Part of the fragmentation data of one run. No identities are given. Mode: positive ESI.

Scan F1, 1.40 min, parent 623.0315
289.943 43
331.952 50
351.959 62
352.949 36
393.970 165
413.976 159
415.972 68
455.987 141
475.996 140
477.989 251
478.990 38
540.006 717
541.009 127
558.017 265
623.033 1000

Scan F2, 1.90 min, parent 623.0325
269.934 53
287.945 38
289.938 39
290.926 39
291.937 42
331.954 67
351.958 49
373.968 38
393.970 122
413.979 97
415.973 109
455.986 115
457.985 51
475.996 157
477.988 261
540.005 808
541.009 88
558.015 248
623.031 1000

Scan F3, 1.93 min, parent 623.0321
331.952 104
351.960 66
393.971 154
413.976 70
415.971 116
455.988 112
457.979 36
475.994 152
477.988 320
540.007 724
541.012 90
558.016 270
559.024 41
623.032 1000

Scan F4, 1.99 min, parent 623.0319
289.941 39
331.953 99
333.949 50
351.958 70
391.973 38
393.970 173
413.978 147
415.973 103
455.986 139
475.994 159
477.990 283
540.006 810
541.007 123
558.017 318
623.033 1000

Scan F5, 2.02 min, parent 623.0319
289.942 41
331.952 86
351.958 61
393.969 142
395.966 40
413.977 87
415.973 85
455.988 146
457.986 72
475.994 129
477.989 308
540.006 711
541.007 92
558.015 232
623.031 1000

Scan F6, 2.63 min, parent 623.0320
289.942 60
331.952 118
351.960 59
353.960 51
373.961 42
393.968 204
413.978 99
415.971 110
455.987 171
457.983 69
475.993 187
477.990 250
540.005 881
541.009 65
558.017 263
559.019 53
623.032 1000

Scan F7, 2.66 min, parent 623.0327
269.939 40
289.943 47
331.951 87
351.959 43
373.963 42
393.971 130
413.978 96
415.976 81
455.987 150
475.993 154
477.989 281
540.007 709
541.006 80
558.017 232
559.018 41
623.031 1000

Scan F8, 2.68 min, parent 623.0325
289.943 70
331.952 83
349.966 36
351.965 56
353.954 40
393.972 163
413.975 79
415.973 119
455.988 161
457.982 50
475.996 172
477.988 271
478.987 44
540.006 836
541.007 85
558.016 304
623.033 1000

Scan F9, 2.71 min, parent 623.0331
125.991 34
289.940 48
291.933 34
331.956 64
351.959 50
393.971 115
413.975 96
415.974 81
455.986 86
457.980 41
475.992 151
477.989 259
540.005 705
541.007 71
558.015 232
623.032 1000

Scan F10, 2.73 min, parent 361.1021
95.089 52
145.047 75
149.024 53
202.108 87
209.046 52
229.050 70
240.072 56
240.102 151
241.037 112
256.061 1000
257.063 113
269.065 56
270.042 53
270.078 192
296.055 280
299.092 53
313.080 442
314.082 90
326.076 70
343.092 868
344.101 177
361.100 102

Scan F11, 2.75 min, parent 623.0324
287.947 45
289.947 45
331.955 79
351.958 75
373.966 52
393.969 191
413.976 156
415.973 145
455.987 169
457.985 51
475.994 198
477.990 305
540.005 964
541.010 117
558.017 316
623.032 1000

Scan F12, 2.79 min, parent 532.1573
108.041 72
137.059 91
156.010 191
193.082 62
239.125 76
245.126 57
248.016 68
251.123 116
256.060 1000
257.058 95
258.069 62
263.050 59
267.118 77
269.098 60
269.156 91
274.069 127
285.026 165
285.126 76
287.016 99
289.117 65
337.103 60
532.159 94

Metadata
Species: Acrophialophora levis
Acquired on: impact HD
Preparation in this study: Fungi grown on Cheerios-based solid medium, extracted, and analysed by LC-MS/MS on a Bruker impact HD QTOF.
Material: fungal culture extract
Medium: Cheerios-based medium
Dataset: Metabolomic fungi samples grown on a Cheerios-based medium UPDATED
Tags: Metabolomic, fungi, Microbes, Cheerios
